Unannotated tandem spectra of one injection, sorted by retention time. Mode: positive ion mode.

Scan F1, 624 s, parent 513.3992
ions <- data.frame(mz = c(513.3991, 511.3342, 510.4638, 243.9487, 201.0934, 158.9658, 142.9403, 107.9669),
  i = c(100, 5, 9, 5, 64, 7, 19, 5))

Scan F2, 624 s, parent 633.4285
ions <- data.frame(mz = c(633.4315, 631.4818, 631.1663, 630.4841, 629.4788, 610.7513, 610.4287, 610.0914, 609.7575, 609.6810, 609.4216, 609.0864, 608.7498, 565.5135, 564.5044, 349.2025, 347.2274, 347.1906, 346.2133, 345.1923, 337.1178, 321.1733, 318.1838, 317.1765, 287.1471, 226.9550, 158.9670, 90.9796),
  i = c(84, 32, 3, 17, 3, 7, 10, 37, 83, 4, 100, 12, 11, 5, 17, 5, 5, 5, 3, 6, 3, 4, 3, 5, 4, 35, 8, 4))

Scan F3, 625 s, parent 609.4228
ions <- data.frame(mz = c(609.4235, 606.4704, 389.2556),
  i = c(100, 1, 1))

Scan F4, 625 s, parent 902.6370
ions <- data.frame(mz = c(902.6381, 874.6246, 874.1172, 873.6196, 795.5596, 737.5124, 679.4702, 621.4283, 563.3840, 505.3430, 447.2987, 389.2578, 186.1274, 157.1244),
  i = c(100, 1, 1, 1, 1, 1, 1, 1, 1, 1, 1, 1, 1, 1))

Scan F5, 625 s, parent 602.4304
ions <- data.frame(mz = c(600.4390, 600.0769, 599.7390, 599.4317, 554.3835, 505.3416, 496.3402, 467.8171, 467.3194, 447.2970, 438.7930, 438.2986, 409.7740, 409.2729, 389.2561, 380.7552, 380.2506, 351.2328, 343.2274, 342.2238, 319.1924, 317.1760, 316.1639, 315.1624, 313.2051, 233.1801, 175.1366, 117.0931),
  i = c(32, 13, 23, 63, 8, 14, 12, 9, 18, 22, 9, 18, 9, 20, 22, 9, 20, 10, 8, 7, 30, 27, 21, 100, 11, 7, 11, 15))

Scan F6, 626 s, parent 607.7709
ions <- data.frame(mz = c(605.4644, 604.4653, 563.3851, 505.3415, 471.3505, 467.8177, 467.3183, 447.3012, 438.2964, 409.7740, 409.2757, 389.2579, 380.2498, 331.2150, 226.9549, 117.0942),
  i = c(100, 32, 34, 32, 42, 20, 17, 43, 34, 21, 25, 28, 16, 16, 17, 19))

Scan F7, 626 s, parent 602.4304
ions <- data.frame(mz = c(600.4357, 600.0781, 599.7422, 599.4349, 563.3791, 525.3611, 505.3413, 496.3376, 467.8238, 467.3162, 447.2993, 438.7972, 438.2971, 409.2733, 389.2576, 380.7544, 380.2534, 371.2453, 351.2311, 343.2247, 319.1937, 317.1755, 316.1645, 315.1619, 313.2042, 175.1363, 157.1053, 117.0934),
  i = c(33, 17, 39, 59, 9, 8, 19, 15, 12, 24, 35, 12, 27, 27, 28, 8, 19, 9, 10, 9, 29, 28, 18, 100, 11, 11, 9, 10))

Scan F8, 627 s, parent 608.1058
ions <- data.frame(mz = c(606.4632, 605.4667, 563.3857, 505.3435, 496.3409, 447.3031, 438.2935, 409.2744, 389.2582, 380.2523, 117.0942),
  i = c(58, 83, 100, 73, 38, 88, 50, 44, 66, 51, 53))

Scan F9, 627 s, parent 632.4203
ions <- data.frame(mz = c(630.4859, 629.4751, 611.0927, 610.7633, 610.4265, 610.0923, 609.7576, 609.4229, 609.0930, 608.7511, 345.2069, 317.1751, 226.9554, 158.9666),
  i = c(6, 10, 3, 8, 23, 63, 100, 89, 4, 6, 7, 4, 12, 6))

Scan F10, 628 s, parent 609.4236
ions <- data.frame(mz = c(609.7577, 609.4230, 609.0855, 608.7514),
  i = c(100, 92, 3, 3))

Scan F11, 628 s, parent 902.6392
ions <- data.frame(mz = c(902.6391, 795.5573, 737.5128, 679.4687, 621.4273, 505.3442, 447.2974, 117.0929),
  i = c(100, 1, 1, 1, 1, 1, 1, 1))

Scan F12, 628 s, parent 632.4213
ions <- data.frame(mz = c(630.4883, 629.4784, 611.0884, 610.7643, 610.4269, 610.0922, 609.7595, 609.4238, 609.0875, 608.7551, 345.2108, 317.1771, 226.9557, 158.9670),
  i = c(7, 10, 3, 13, 31, 66, 97, 100, 3, 3, 4, 8, 11, 5))

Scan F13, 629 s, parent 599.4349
ions <- data.frame(mz = c(599.4332, 597.4555, 563.3824, 554.3781, 525.3575, 505.3433, 496.3398, 467.8161, 467.3203, 447.3016, 445.3714, 438.7979, 438.2957, 409.7772, 409.2730, 389.2578, 380.2514, 371.2483, 351.2314, 343.2278, 331.2143, 319.1931, 317.1776, 316.1649, 315.1617, 313.2042, 175.1365, 117.0939),
  i = c(70, 7, 9, 8, 8, 17, 15, 8, 21, 26, 6, 10, 28, 8, 22, 32, 26, 10, 14, 12, 10, 14, 8, 24, 100, 13, 15, 16))

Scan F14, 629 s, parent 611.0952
ions <- data.frame(mz = c(609.4230, 609.0846, 608.7515),
  i = c(100, 3, 3))

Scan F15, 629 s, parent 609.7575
ions <- data.frame(mz = c(610.0919, 609.7573, 609.4227, 609.0840, 608.7498),
  i = c(63, 100, 94, 3, 3))

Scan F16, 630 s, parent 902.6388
ions <- data.frame(mz = c(902.6389, 737.5108, 679.4692, 621.4278, 563.3815, 505.3398, 447.3007),
  i = c(100, 1, 1, 1, 1, 1, 1))

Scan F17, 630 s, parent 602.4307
ions <- data.frame(mz = c(600.4411, 600.0755, 599.7416, 599.4286, 563.3829, 525.3609, 505.3438, 496.8402, 496.3369, 467.8187, 467.3172, 447.2998, 438.7980, 438.2953, 409.7756, 409.2736, 389.2573, 380.7549, 380.2516, 351.2309, 343.2271, 331.2151, 319.1926, 317.1761, 315.1613, 313.2051, 175.1361, 117.0932),
  i = c(42, 34, 73, 93, 23, 27, 33, 28, 37, 41, 53, 72, 45, 85, 31, 81, 74, 25, 69, 34, 28, 28, 68, 25, 100, 30, 29, 49))

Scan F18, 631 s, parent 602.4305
ions <- data.frame(mz = c(600.4417, 600.0765, 599.7392, 599.4301, 505.3407, 496.3361, 467.8185, 467.3140, 447.2986, 438.7959, 438.2942, 409.7744, 409.2745, 389.2545, 380.7543, 380.2515, 371.2473, 351.2297, 343.2278, 331.2168, 319.1923, 316.1673, 315.1630, 313.2036, 186.1281, 175.1356, 157.1057, 117.0930),
  i = c(37, 40, 61, 87, 51, 38, 39, 76, 90, 42, 97, 41, 96, 84, 27, 58, 27, 37, 40, 28, 100, 30, 82, 33, 27, 29, 30, 36))

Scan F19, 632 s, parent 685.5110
ions <- data.frame(mz = c(685.5132, 683.9133, 683.5043, 683.4213, 683.1303, 682.9564, 682.7922, 682.6212, 682.5713, 682.4755, 403.2444, 402.2404, 401.2353, 399.2188),
  i = c(67, 6, 12, 6, 3, 3, 2, 5, 3, 7, 6, 24, 100, 6))

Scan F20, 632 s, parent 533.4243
ions <- data.frame(mz = c(533.4218, 531.4916, 531.3951, 531.2640, 530.4463, 530.3865, 262.2588, 250.1532, 249.1497, 226.9550, 158.9675, 90.9799),
  i = c(17, 3, 100, 2, 3, 2, 4, 5, 48, 4, 7, 4))

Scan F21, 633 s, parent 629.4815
ions <- data.frame(mz = c(629.4810, 627.4683, 626.5134, 626.4579, 610.7543, 610.4243, 610.0917, 609.7582, 609.4230, 347.2242, 345.2058, 343.1953, 319.1843, 318.1806, 317.1771, 315.1621),
  i = c(42, 12, 15, 3, 3, 11, 34, 67, 79, 3, 3, 2, 3, 17, 100, 7))

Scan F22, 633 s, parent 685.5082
ions <- data.frame(mz = c(685.5082, 683.9225, 683.6299, 683.4985, 683.4367, 682.9474, 682.7069, 682.5824, 682.4721, 403.2446, 402.2382, 401.2359, 399.2219),
  i = c(67, 2, 3, 12, 7, 2, 4, 3, 4, 5, 23, 100, 5))

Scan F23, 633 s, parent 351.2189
ions <- data.frame(mz = c(351.2190, 349.2011, 349.1673, 333.2145, 158.9657),
  i = c(100, 30, 11, 9, 7))

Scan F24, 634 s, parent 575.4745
ions <- data.frame(mz = c(575.4713, 573.8617, 573.4557, 573.4214, 573.3542, 573.1817, 572.5502, 572.4922, 572.4209, 365.1406, 338.1138, 337.1109, 334.2370, 321.2366, 320.2295, 319.2287, 292.2020, 291.1964, 289.1821, 263.1628, 263.1274, 261.1502, 261.1103, 233.1169, 233.0812, 164.9198),
  i = c(100, 3, 37, 29, 8, 6, 4, 4, 4, 5, 9, 28, 3, 3, 3, 36, 4, 17, 18, 6, 3, 9, 9, 8, 3, 3))

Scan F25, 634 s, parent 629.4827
ions <- data.frame(mz = c(629.4802, 627.4718, 626.5154, 610.4274, 610.0908, 609.7556, 609.4226, 319.1855, 318.1801, 317.1770, 315.1639),
  i = c(33, 5, 7, 4, 9, 21, 24, 2, 21, 100, 3))

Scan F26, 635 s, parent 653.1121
ions <- data.frame(mz = c(653.1111, 651.4554, 650.5212, 649.9374, 649.6854, 649.5049, 629.4424, 629.1055, 628.7691, 628.4254, 628.0952, 610.0927, 609.7545, 609.4178, 339.1144, 338.1119, 337.1094),
  i = c(30, 14, 2, 3, 3, 2, 4, 11, 11, 2, 3, 3, 5, 5, 3, 16, 100))

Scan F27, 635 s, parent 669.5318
ions <- data.frame(mz = c(669.5377, 667.7852, 667.5001, 666.6615, 666.5403, 666.4676, 665.5397, 630.3917, 629.3783, 629.1097, 609.4280, 600.4824, 599.4681, 598.4570, 414.3055, 389.2364, 387.2198, 385.2400, 383.2234, 383.1741, 361.2012, 359.1843, 343.2287, 339.2769, 333.1741, 265.9526, 226.9547, 158.9660),
  i = c(100, 8, 16, 2, 5, 5, 2, 2, 3, 3, 2, 3, 3, 2, 5, 3, 3, 5, 9, 2, 4, 2, 3, 2, 3, 2, 4, 3))

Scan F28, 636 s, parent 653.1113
ions <- data.frame(mz = c(653.1107, 651.5121, 651.4563, 650.5466, 650.5137, 649.9371, 649.6811, 649.4780, 629.7743, 629.4393, 629.1036, 628.7682, 628.4241, 628.0990, 610.0981, 609.7577, 609.4249, 345.2057, 338.1117, 337.1096),
  i = c(28, 4, 16, 3, 3, 3, 3, 2, 7, 16, 28, 24, 3, 5, 3, 5, 6, 3, 17, 100))

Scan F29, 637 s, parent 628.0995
ions <- data.frame(mz = c(628.0992, 626.5116, 625.5104, 625.4512, 610.0900, 609.7579, 609.4219, 438.2969, 345.2073, 319.1867, 318.1804, 317.1768, 315.1630),
  i = c(36, 12, 31, 4, 5, 13, 21, 2, 2, 2, 15, 100, 3))

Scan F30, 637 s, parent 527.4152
ions <- data.frame(mz = c(527.4152, 525.4830, 525.4470, 525.3377, 525.2997, 524.4863, 457.3640, 320.8669, 243.1404, 217.1225, 215.1080, 201.0952, 140.1091),
  i = c(100, 16, 11, 12, 25, 15, 12, 10, 14, 48, 23, 30, 12))

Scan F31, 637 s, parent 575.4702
ions <- data.frame(mz = c(575.4714, 573.8629, 573.5419, 573.4545, 573.3455, 573.1641, 572.4402, 365.1439, 339.1124, 337.1125, 319.2293, 292.2017, 291.1976, 290.1786, 289.1853, 263.1660, 262.1530, 262.1165, 261.1488, 261.1150, 226.9548),
  i = c(85, 6, 23, 48, 22, 5, 10, 9, 5, 23, 16, 19, 100, 5, 16, 11, 6, 10, 36, 14, 4))

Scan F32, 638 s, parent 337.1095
ions <- data.frame(mz = c(337.1092, 335.2207, 335.1877, 267.1640),
  i = c(100, 5, 14, 2))

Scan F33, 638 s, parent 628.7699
ions <- data.frame(mz = c(628.7701, 626.5138, 625.5099, 610.0901, 609.7584, 609.4240, 318.1813, 317.1763, 315.1600),
  i = c(100, 2, 4, 1, 2, 2, 2, 11, 1))

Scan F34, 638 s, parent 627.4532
ions <- data.frame(mz = c(625.5098, 624.1814, 624.0472, 621.4267, 610.0941, 609.7546, 609.4238, 563.3874, 505.3429, 496.3385, 467.3167, 447.2998, 438.2946, 409.2749, 389.2580, 380.2497, 318.1801, 317.1777, 315.1604, 226.9536),
  i = c(64, 3, 4, 5, 4, 7, 7, 5, 5, 3, 5, 5, 5, 4, 7, 3, 17, 100, 7, 4))

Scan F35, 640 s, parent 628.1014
ions <- data.frame(mz = c(628.0972, 626.5120, 625.5085, 621.4242, 609.7531, 609.4199, 563.3848, 505.3397, 467.8137, 467.3170, 447.2997, 438.2936, 409.2730, 389.2568, 380.2538, 345.2086, 318.1809, 317.1766, 315.1611, 313.2055),
  i = c(81, 13, 33, 7, 4, 4, 5, 5, 3, 4, 7, 5, 4, 4, 3, 3, 14, 100, 4, 3))

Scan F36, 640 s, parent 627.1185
ions <- data.frame(mz = c(625.5109, 624.0374, 622.4313, 621.4259, 563.3869, 505.3407, 496.8375, 496.3348, 467.3179, 447.2971, 438.2933, 409.2735, 389.2566, 318.1804, 317.1762, 315.1624, 313.2047, 117.0928),
  i = c(49, 5, 3, 7, 7, 9, 4, 4, 5, 9, 6, 4, 7, 16, 100, 6, 3, 5))

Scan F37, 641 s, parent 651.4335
ions <- data.frame(mz = c(649.5410, 649.4922, 649.4427, 648.4922, 648.4497, 630.4422, 630.1063, 629.7729, 629.4391, 629.1043, 628.7690, 628.4305, 628.0972, 338.1138, 337.1093),
  i = c(2, 3, 2, 2, 2, 3, 9, 22, 60, 100, 84, 4, 2, 12, 58))

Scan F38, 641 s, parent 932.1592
ions <- data.frame(mz = c(932.1598, 930.6511, 902.6397, 679.4744, 563.3802, 505.3456),
  i = c(100, 4, 1, 1, 1, 1))

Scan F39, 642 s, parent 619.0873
ions <- data.frame(mz = c(619.0900, 617.4790, 563.3804, 554.3780, 540.0116, 525.3572, 505.3435, 496.8364, 496.3367, 477.9927, 467.8161, 467.3152, 447.2992, 438.7976, 438.2943, 429.2873, 409.7747, 409.2735, 389.2554, 380.7536, 380.2517, 371.2445, 351.2315, 331.2117, 313.2020, 305.1765, 175.1362, 117.0926),
  i = c(100, 17, 11, 11, 23, 18, 15, 14, 20, 13, 19, 40, 31, 21, 35, 12, 16, 54, 38, 12, 24, 13, 22, 14, 17, 11, 13, 19))

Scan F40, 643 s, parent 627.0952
ions <- data.frame(mz = c(625.4866, 621.4062, 564.3655, 563.3669, 505.3263, 496.3161, 467.8012, 467.3004, 447.2821, 438.7800, 438.2765, 409.2589, 389.2428, 380.2357, 331.2022, 318.1694, 317.1656, 175.1290, 117.0889),
  i = c(34, 12, 4, 12, 10, 6, 4, 7, 11, 6, 7, 9, 10, 5, 5, 15, 100, 5, 5))

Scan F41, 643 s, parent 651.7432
ions <- data.frame(mz = c(648.4274, 630.4171, 630.0847, 629.7512, 629.4160, 629.0822, 628.7476, 628.4114, 628.0759, 608.4106, 338.1001, 337.0971),
  i = c(2, 2, 9, 32, 65, 100, 93, 2, 3, 3, 11, 49))

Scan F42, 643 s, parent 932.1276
ions <- data.frame(mz = c(932.1269, 930.6192, 795.5311, 621.4041, 563.3618),
  i = c(100, 2, 1, 1, 1))

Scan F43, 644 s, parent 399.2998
ions <- data.frame(mz = c(399.2983, 397.4498, 397.2824, 396.4510),
  i = c(100, 10, 5, 18))

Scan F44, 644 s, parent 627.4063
ions <- data.frame(mz = c(627.4034, 625.4642, 621.3829, 563.3439, 505.3009, 496.2976, 467.2830, 447.2636, 438.2612, 409.2439, 389.2260, 380.2257, 351.2027, 331.1878, 318.1595, 317.1542, 313.1821, 186.1142, 117.0839),
  i = c(14, 100, 35, 29, 26, 14, 17, 26, 18, 22, 24, 13, 11, 11, 18, 94, 13, 12, 14))

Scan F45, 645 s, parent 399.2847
ions <- data.frame(mz = c(399.2850, 397.4358, 397.2637, 396.4344),
  i = c(100, 10, 3, 14))

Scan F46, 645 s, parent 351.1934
ions <- data.frame(mz = c(351.1939, 349.1760, 333.1826),
  i = c(100, 30, 7))

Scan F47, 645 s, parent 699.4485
ions <- data.frame(mz = c(699.4466, 697.4984, 697.4702, 697.4208, 697.1594, 696.9274, 696.4984, 696.4491, 696.4086, 696.0811, 631.4414, 629.7369, 629.4114, 629.0563, 628.7267, 419.2264, 417.2930, 416.2945, 414.2745, 413.2423, 401.2070, 386.2127, 385.2122, 385.1718, 345.2218, 341.2654, 323.2538, 226.9386),
  i = c(100, 27, 24, 13, 11, 8, 9, 7, 6, 8, 8, 6, 13, 10, 17, 20, 12, 22, 7, 10, 22, 6, 16, 6, 16, 15, 9, 24))

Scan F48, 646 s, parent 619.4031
ions <- data.frame(mz = c(619.3994, 617.4388, 563.3411, 539.9720, 525.3193, 505.3016, 496.8018, 496.3009, 477.9608, 467.7807, 467.2818, 448.2708, 447.2651, 438.7631, 438.2616, 429.2554, 409.7446, 409.2416, 389.2280, 380.7256, 380.2228, 371.2188, 351.2051, 331.1881, 322.1869, 313.1790, 175.1214, 117.0845),
  i = c(89, 24, 26, 65, 33, 46, 43, 54, 23, 43, 84, 21, 74, 40, 88, 22, 47, 100, 95, 46, 73, 34, 42, 27, 26, 42, 31, 52))

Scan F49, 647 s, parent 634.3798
ions <- data.frame(mz = c(632.4336, 631.4518, 631.0608, 630.7325, 630.3998, 630.0654, 629.7259, 629.3936, 621.3797, 563.3487, 505.3103, 365.1086, 347.2067, 324.1816, 321.1725, 320.1719, 319.1684, 307.1771, 227.9465, 226.9371, 158.9546, 90.9691),
  i = c(25, 91, 16, 29, 7, 10, 14, 10, 7, 6, 10, 7, 13, 17, 7, 20, 79, 9, 6, 100, 27, 12))

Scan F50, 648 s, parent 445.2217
ions <- data.frame(mz = c(445.2252, 443.3235, 390.1658, 389.1578, 371.1491, 345.1647, 343.1513, 333.1003, 315.0899, 259.0286, 179.0634, 90.9764),
  i = c(19, 100, 3, 8, 2, 3, 2, 3, 6, 4, 9, 3))

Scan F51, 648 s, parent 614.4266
ions <- data.frame(mz = c(612.5159, 612.4531, 611.5077, 611.4548, 563.3658, 505.3171, 487.3215, 447.2839, 389.2448, 357.2753, 343.2143, 334.1967, 333.1956, 329.1996, 327.1808, 319.1833, 305.1628, 303.1756, 302.1738, 301.1679, 224.1609, 175.1278, 157.1213, 137.1050, 117.0867, 108.0839, 99.0798, 87.0414),
  i = c(6, 16, 14, 15, 6, 9, 7, 13, 13, 8, 6, 12, 52, 20, 6, 10, 5, 8, 13, 100, 6, 18, 10, 7, 14, 21, 7, 13))

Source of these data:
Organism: Homo sapiens
Acquired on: impact
Clinical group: healthy
Material: feces
Method: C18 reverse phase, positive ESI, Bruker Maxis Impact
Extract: methanol-water (1:1)
Study: SEED Grants - - Fecal
